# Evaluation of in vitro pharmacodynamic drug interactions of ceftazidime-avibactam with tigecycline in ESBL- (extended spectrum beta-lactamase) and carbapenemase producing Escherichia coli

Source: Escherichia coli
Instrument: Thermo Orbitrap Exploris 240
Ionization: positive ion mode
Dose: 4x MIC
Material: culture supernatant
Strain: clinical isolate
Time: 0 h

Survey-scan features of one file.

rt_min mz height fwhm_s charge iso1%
1.78 129.0656 9.7e5 5 - -
1.78 351.1544 8.6e5 5 - -
1.78 615.3584 7.7e5 18 - -
1.78 156.1129 7.6e5 5 - -
1.80 369.1652 1.7e6 18 - -
1.80 245.1920 1.7e6 17 - -
1.80 120.0806 1.6e6 11 - -
1.80 881.6053 1.2e6 8 1 40
1.80 756.5212 9.4e5 15 - -
1.80 573.3480 8.9e5 13 - -
1.81 629.3741 2.4e6 10 1 28
1.81 158.0809 1.7e6 5 - -
1.81 176.0915 1.6e6 5 - -
1.81 175.1074 8.6e5 15 - -
1.83 192.1016 1.3e6 8 - -
1.83 273.1635 6.7e5 11 - -
1.83 483.2597 6.3e5 6 - -
1.84 360.1583 6.6e6 8 1 15
1.84 227.0812 2.5e6 5 - -
1.84 604.3362 2.5e6 8 1 30
1.84 419.1808 2.0e6 7 1 22
1.84 247.1925 1.4e6 18 - -
1.84 179.1177 1.4e6 7 - -
1.84 602.2842 1.2e6 8 1 29
1.84 663.3583 9.8e5 8 1 44
1.86 489.2733 2.7e6 6 - -
1.86 510.3278 1.9e6 34 - -
1.86 122.0729 1.4e6 4 - -
1.86 516.3384 1.4e6 10 - -
1.86 167.1176 1.1e6 13 - -
1.86 638.3204 7.6e5 8 - -
1.86 125.1071 6.6e5 5 - -
1.87 137.1071 2.1e6 7 - -
1.87 643.4376 1.5e6 16 1 41
1.87 149.1070 1.0e6 8 - -
1.87 475.2579 8.1e5 5 - -
1.87 350.2064 7.7e5 18 - -
1.87 631.4377 7.7e5 18 1 32
1.87 352.1319 6.5e5 9 - -
1.89 101.1071 2.3e6 6 - -
1.89 317.1338 1.8e6 14 1 17
1.89 459.2595 1.5e6 38 - -
1.89 378.1478 9.7e5 6 - -
1.89 251.1408 9.2e5 14 - -
1.91 272.1601 3.5e6 14 - -
1.91 473.2750 3.1e6 11 1 28
1.91 463.2883 2.4e6 13 - -
1.91 323.1385 2.1e6 6 1 30
1.91 195.0761 1.8e6 6 - -
1.91 212.1027 1.4e6 5 - -
1.91 374.2281 1.3e6 56 - -
1.91 400.2549 1.2e6 7 - -
1.91 492.2891 1.1e6 23 - -
1.91 479.2622 1.1e6 9 1 35
1.91 315.2102 1.0e6 15 - -
1.91 521.2961 8.8e5 13 1 43
1.91 247.1895 7.2e5 22 - -
1.92 320.1236 6.0e6 8 1 16
1.92 122.0962 5.7e6 6 1 9
1.92 340.1862 5.0e6 13 1 19
1.92 105.0697 4.7e6 6 1 9
1.92 487.3118 2.3e6 12 1 37
1.92 302.1130 2.2e6 7 1 31
1.92 507.2418 1.3e6 7 - -
1.92 590.3291 1.2e6 13 - -
1.92 564.3016 1.0e6 6 - -
1.92 691.4489 9.0e5 8 1 45
1.92 251.1580 8.7e5 13 - -
1.92 558.3487 8.5e5 13 1 46
1.92 503.2160 7.3e5 17 - -
1.92 635.3385 6.8e5 14 - -
1.94 245.1493 6.7e6 12 1 10
1.94 90.0548 3.5e6 42 - -
1.94 360.2123 2.0e6 88 1 23
1.94 378.2381 1.5e6 8 - -
1.94 582.3120 1.5e6 11 1 34
1.94 305.1703 9.3e5 17 - -
1.94 562.2495 6.7e5 7 - -
1.94 571.3520 6.4e5 13 - -
1.95 227.1024 4.2e6 8 - -
1.95 471.2442 2.8e6 24 1 28
1.95 785.5555 8.2e5 18 - -
1.95 464.2385 6.4e5 11 - -
1.97 584.3643 5.1e6 9 1 32
1.97 782.5368 1.7e6 15 1 51
1.98 473.2961 1.2e6 14 1 29
1.98 76.0391 1.2e6 112 - -
1.98 681.4165 1.0e6 16 1 39
1.98 201.1595 1.0e6 6 - -
1.98 175.0863 9.9e5 5 - -
2.01 120.0805 2.0e6 10 - -
2.01 399.2597 1.3e6 22 - -
2.01 346.1427 8.9e5 11 - -
2.01 245.1787 7.7e5 6 - -
2.01 244.2017 6.3e5 6 - -
2.03 273.1264 1.1e6 9 - -
2.03 470.2966 1.1e6 46 - -
2.03 200.1836 8.6e5 9 - -
2.03 216.1421 8.5e5 17 - -
2.05 440.1810 1.6e6 10 1 26
2.05 298.1756 1.4e6 11 - -
2.05 371.2069 8.6e5 11 - -
2.05 226.1184 8.4e5 6 - -
2.05 231.1620 7.5e5 9 - -
2.05 390.1765 6.6e5 5 - -
2.06 214.1628 9.8e5 11 - -
2.06 339.1659 9.1e5 11 - -
2.08 199.1802 6.2e6 11 - -
2.08 588.4319 6.0e6 12 1 36
2.08 659.4690 5.5e6 13 1 42
2.08 671.4690 5.4e6 14 1 40
2.08 366.2357 3.7e6 11 1 20
2.08 382.2097 2.9e6 11 1 20
2.08 86.0947 2.4e6 16 - -
2.08 719.4688 1.6e6 9 1 43
2.08 251.1580 8.6e5 11 - -
2.08 679.4371 8.6e5 11 1 43
2.08 97.0758 8.3e5 6 - -
2.09 709.4819 3.6e6 7 1 41
2.09 293.1127 3.1e6 6 1 14
2.09 165.1019 1.7e6 11 - -
2.09 314.1706 1.2e6 14 1 19
2.09 76.3894 8.5e5 6 - -
2.09 623.4196 8.4e5 11 - -
2.09 86.0641 6.4e5 6 - -
2.11 345.2511 2.7e6 9 - -
2.11 130.0860 1.2e6 19 - -
2.11 251.1429 1.1e6 11 - -
2.11 247.1108 9.9e5 10 - -
2.11 725.4558 9.5e5 6 1 33
2.11 326.2434 7.9e5 7 - -
2.12 213.1595 6.3e6 10 - -
2.12 574.4166 6.0e6 10 1 27
2.12 185.1646 2.5e6 13 1 15
2.12 344.2646 2.1e6 9 - -
2.12 212.1027 1.3e6 7 - -
2.12 170.0809 1.3e6 10 - -
2.12 585.4323 8.6e5 10 - -
2.12 144.0653 7.2e5 69 - -
2.12 675.4637 7.0e5 12 - -
2.12 352.1318 6.7e5 8 - -
2.14 622.4161 2.0e6 15 - -
2.14 183.1490 1.1e6 18 - -
2.14 269.1857 7.9e5 10 - -
2.14 606.3863 7.8e5 13 - -
2.14 714.4268 7.4e5 7 - -
2.14 608.4006 6.8e5 11 1 40
2.14 717.4530 6.5e5 16 1 34
2.15 132.1016 7.5e6 9 - -
2.15 211.1438 2.3e6 46 1 15
2.15 707.4662 1.6e6 9 1 41
2.17 419.1807 1.9e6 10 1 21
2.17 135.0914 9.4e5 8 - -
2.17 123.0914 9.0e5 12 - -
2.17 369.2129 7.5e5 16 - -
2.18 70.0649 3.6e6 18 - -
2.18 392.1812 2.8e6 12 1 25
2.18 120.0805 2.0e6 10 - -
2.18 670.4567 1.8e6 11 - -
2.18 342.2488 1.7e6 8 - -
2.18 277.1215 1.1e6 12 - -
2.20 657.4533 4.3e6 13 1 40
2.20 364.2202 1.5e6 16 1 28
2.20 102.1024 1.3e6 5 - -
2.20 380.1942 1.1e6 14 1 30
2.20 705.4507 7.7e5 9 1 52
2.22 343.2355 2.0e6 12 - -
2.22 712.4111 1.3e6 10 1 38
2.22 251.1431 1.1e6 7 - -
2.22 673.4481 7.7e5 11 - -
2.22 677.4211 6.3e5 12 - -
2.23 570.3851 1.7e6 10 1 34
2.23 620.4006 6.7e5 6 - -
2.23 670.3433 6.3e5 8 - -
2.25 669.4532 4.5e6 13 - -
2.25 120.0806 3.1e6 9 1 13
2.25 592.3808 2.7e6 11 1 36
2.25 408.2487 1.9e6 14 1 32
2.25 557.3325 9.4e5 6 1 30
2.25 647.3749 6.3e5 8 - -
2.26 289.1543 4.5e6 8 - -
2.26 90.0548 3.0e6 17 - -
2.26 649.3430 2.2e6 8 1 41
2.26 306.1443 1.6e6 11 - -
2.26 456.2335 1.6e6 11 - -
2.26 780.5212 9.8e5 12 1 40
2.26 408.2597 8.5e5 16 - -
2.26 120.0781 7.5e5 9 - -
2.28 219.0795 2.3e6 7 - -
2.28 231.1615 1.2e6 5 - -
2.28 271.1649 1.2e6 9 - -
2.28 215.1024 1.2e6 15 - -
2.28 280.1672 7.2e5 7 - -
2.28 303.1699 6.6e5 7 - -
2.28 497.2422 6.4e5 6 - -
2.28 523.3482 6.2e5 18 - -
2.29 279.1336 1.2e6 16 - -
2.29 224.0915 7.8e5 6 - -
2.31 514.3226 1.9e6 52 1 35
2.31 482.2966 1.7e6 9 1 30
2.31 410.1705 1.3e6 9 - -
2.31 768.5214 9.7e5 8 - -
2.31 289.1390 9.5e5 7 - -
2.31 362.2102 6.7e5 7 - -
2.31 229.1463 6.2e5 11 - -
2.32 300.1549 1.9e6 11 1 15
2.32 377.1450 1.2e6 7 - -
2.34 231.1622 1.5e6 30 - -
2.34 449.2727 7.2e5 12 - -
2.34 87.0995 6.5e5 12 - -
2.35 372.1841 2.2e6 22 1 15
2.35 337.2229 1.2e6 27 - -
2.35 231.1766 9.7e5 29 - -
2.35 403.1527 9.1e5 9 - -
2.35 331.1494 6.3e5 12 - -
2.37 139.0500 3.5e6 7 - -
2.37 677.4335 9.2e5 9 1 51
2.39 505.3012 6.7e6 11 1 28
2.39 601.3431 2.1e6 23 - -
2.39 374.1704 7.7e5 10 - -
2.39 465.2465 6.7e5 9 - -
2.40 277.1177 3.4e6 10 1 18
2.40 754.5055 1.6e6 10 1 54
2.40 378.2382 1.2e6 11 - -
2.40 553.2282 8.8e5 5 - -
2.40 74.0962 8.6e5 12 - -
2.40 659.4321 7.6e5 17 - -
2.40 356.2650 6.4e5 12 - -
2.40 231.1581 6.3e5 18 - -
2.42 360.1943 1.4e6 7 - -
2.42 303.1909 1.0e6 9 - -
2.42 604.3330 1.0e6 8 - -
2.42 87.0995 8.5e5 4 - -
2.42 590.3540 8.1e5 16 - -
2.42 245.2033 7.4e5 6 - -
2.42 229.1470 7.3e5 16 - -
2.42 393.1626 6.6e5 9 - -
2.42 355.1759 6.2e5 6 - -
2.43 245.1920 4.9e6 13 1 14
2.43 572.4007 4.4e6 10 - -
2.43 560.4007 2.9e6 22 1 35
2.43 544.3333 1.7e6 17 1 26
2.43 698.3950 1.6e6 9 1 29
2.43 521.2961 1.6e6 7 1 21
2.43 288.0973 1.4e6 6 - -
2.43 245.1987 1.3e6 15 - -
2.43 576.3955 1.3e6 13 1 33
2.43 599.3274 1.2e6 19 1 43
2.43 621.3229 1.2e6 20 1 34
2.43 209.1282 1.0e6 18 - -
2.43 327.1909 8.4e5 20 - -
2.43 525.3749 8.1e5 9 1 32
2.45 99.0915 7.4e6 5 1 5
2.45 246.1829 5.0e6 18 - -
2.45 550.2861 2.9e6 6 1 25
2.45 306.1080 2.3e6 6 1 23
2.45 305.1490 1.7e6 7 - -
2.45 61.2968 1.5e6 19 - -
2.45 251.1428 9.0e5 6 - -
2.45 618.3483 8.0e5 9 - -
2.46 199.1802 2.5e6 16 1 14
2.46 120.0806 1.8e6 12 - -
2.48 376.2225 3.3e6 11 1 26
2.48 489.3638 2.6e6 10 1 30
2.48 573.4042 1.8e6 9 - -
2.48 358.2080 1.5e6 7 - -
2.48 537.3747 1.2e6 6 1 34
2.48 323.1385 9.9e5 6 - -
2.48 426.3068 7.4e5 6 - -
2.49 245.1790 4.3e6 19 - -
2.49 657.3957 1.7e6 17 - -
2.49 245.1724 1.0e6 7 - -
2.49 187.1438 6.5e5 10 - -
2.51 245.1773 4.5e6 19 - -
2.51 245.2394 1.3e6 17 - -
2.51 245.1351 1.3e6 12 - -
2.51 562.3799 6.8e5 20 - -
2.52 118.1224 1.8e6 8 - -
2.52 574.4164 1.7e6 13 1 35
2.52 233.1739 8.8e5 29 - -
2.54 251.1408 1.6e6 8 - -
2.54 445.3014 8.3e5 8 - -
2.55 657.4540 2.2e6 12 - -
2.55 558.3852 2.1e6 16 1 28
2.55 392.1923 1.9e6 7 1 22
2.55 477.2465 1.0e6 6 - -
2.55 89.0417 9.8e5 5 - -
2.55 106.0497 9.6e5 49 - -
2.57 227.1387 3.6e6 16 1 15
2.57 461.2728 1.2e6 21 - -
2.57 468.2444 1.0e6 15 - -
2.57 251.1376 9.0e5 14 - -
2.57 641.4218 8.0e5 18 1 61
2.58 268.1288 3.2e6 11 1 14
2.58 258.1443 8.9e5 14 - -
2.58 87.0996 8.9e5 6 - -
2.60 740.4900 2.1e6 12 1 50
2.60 580.3813 1.1e6 10 - -
2.60 233.1740 8.7e5 6 - -
2.60 94.0649 7.1e5 9 - -
2.61 199.1439 2.8e6 35 - -
2.61 228.1704 1.8e6 13 1 17
2.61 566.3652 1.2e6 48 - -
2.61 328.2075 9.6e5 15 - -
2.61 327.2103 9.4e5 15 - -
2.61 570.3487 7.0e5 19 - -
2.61 245.1681 6.3e5 20 - -
2.63 287.1597 2.2e6 25 1 23
2.63 251.1570 1.6e6 36 - -
2.63 306.1080 1.4e6 6 - -
2.63 366.1785 1.0e6 17 - -
2.65 251.1430 1.5e6 7 - -
2.65 385.2803 1.1e6 8 - -
2.65 498.3277 8.1e5 13 - -
2.66 766.5055 3.1e6 11 1 35
2.66 70.0638 2.5e6 23 1 10
2.66 259.1107 7.4e5 12 - -
2.68 90.0548 3.1e6 72 - -
2.68 183.1125 1.9e6 16 - -
2.68 715.4220 1.1e6 22 1 48
2.68 87.0996 7.0e5 17 - -
2.69 229.1180 6.1e6 13 1 13
2.69 578.3651 4.2e6 22 1 32
2.69 228.4171 9.2e5 21 - -
2.71 293.1127 3.4e6 17 - -
2.71 643.4375 3.2e6 36 1 36
2.71 457.2286 2.4e6 14 1 24
2.71 231.1621 1.7e6 9 - -
2.71 405.1652 1.4e6 13 1 27
2.71 169.1333 8.5e5 15 - -
2.71 231.1581 7.6e5 16 - -
2.71 613.3429 7.4e5 12 - -
2.71 115.0864 6.8e5 21 - -
2.71 653.3853 6.8e5 17 1 38
2.72 329.2198 2.0e6 15 - -
2.72 557.3728 8.8e5 25 - -
2.74 403.1526 9.9e5 12 - -
2.74 576.3126 7.3e5 25 - -
2.74 121.0758 6.2e5 5 - -
2.75 325.1752 2.7e6 19 - -
2.75 328.2327 1.8e6 13 - -
2.75 245.1493 1.4e6 22 - -
2.75 521.2232 1.2e6 8 1 32
2.75 279.1585 7.6e5 7 - -
2.77 657.4421 1.1e6 12 - -
2.77 696.3795 7.4e5 12 1 46
2.77 619.3071 7.3e5 18 - -
2.78 251.1584 2.0e6 16 - -
2.78 326.1705 1.7e6 19 1 19
2.78 328.2353 1.5e6 14 - -
2.78 254.1170 1.1e6 21 - -
2.78 530.3176 7.4e5 14 - -
2.78 180.1492 6.5e5 9 - -
2.80 360.1949 5.3e6 12 - -
2.80 370.1684 2.0e6 19 1 11
2.80 300.1549 2.0e6 20 - -
2.80 166.0720 1.5e6 6 - -
2.80 594.3848 9.1e5 10 1 36
2.80 280.1672 7.6e5 6 - -
2.80 163.1227 6.5e5 6 - -
2.81 253.1570 1.6e6 33 - -
2.81 231.1620 1.6e6 8 - -
2.81 229.1469 1.3e6 26 - -
2.81 61.0395 8.1e5 6 - -
2.83 120.0805 2.1e6 16 - -
2.83 749.4059 1.6e6 8 - -
2.83 647.3272 1.4e6 8 1 35
2.83 539.3177 1.2e6 16 - -
2.83 578.3173 9.2e5 10 - -
2.83 604.3325 7.1e5 8 - -
2.85 132.1016 7.8e6 16 - -
2.85 70.0649 4.2e6 27 1 8
2.85 124.0390 9.8e5 18 - -
2.85 183.1489 8.7e5 12 - -
2.85 280.1672 8.3e5 5 - -
2.85 251.0953 6.2e5 15 - -
2.86 306.1079 1.8e6 7 1 31
2.86 288.0973 9.0e5 6 - -
2.86 228.4167 8.2e5 15 - -
2.86 597.3118 7.6e5 22 1 25
2.88 156.1129 1.1e6 7 - -
2.88 361.1984 9.3e5 14 - -
2.88 272.1389 8.4e5 10 - -
2.89 247.1186 1.7e6 17 - -
2.89 798.4588 6.7e5 10 1 42
2.91 559.3308 7.3e5 18 - -
2.92 231.1620 1.7e6 11 - -
2.92 106.0496 8.6e5 12 - -
2.92 388.2073 7.1e5 42 - -
2.94 252.1472 3.5e6 36 - -
2.94 114.0659 2.3e6 5 - -
2.94 721.3864 1.6e6 26 1 50
2.94 164.0703 7.8e5 12 - -
2.94 265.1445 7.8e5 6 - -
2.94 554.3171 6.3e5 22 - -
2.95 558.3272 2.1e6 20 - -
2.95 701.4065 1.4e6 24 1 45
2.95 741.4276 8.6e5 9 - -
2.97 240.1016 6.6e6 11 1 19
2.97 580.3697 1.2e6 13 1 35
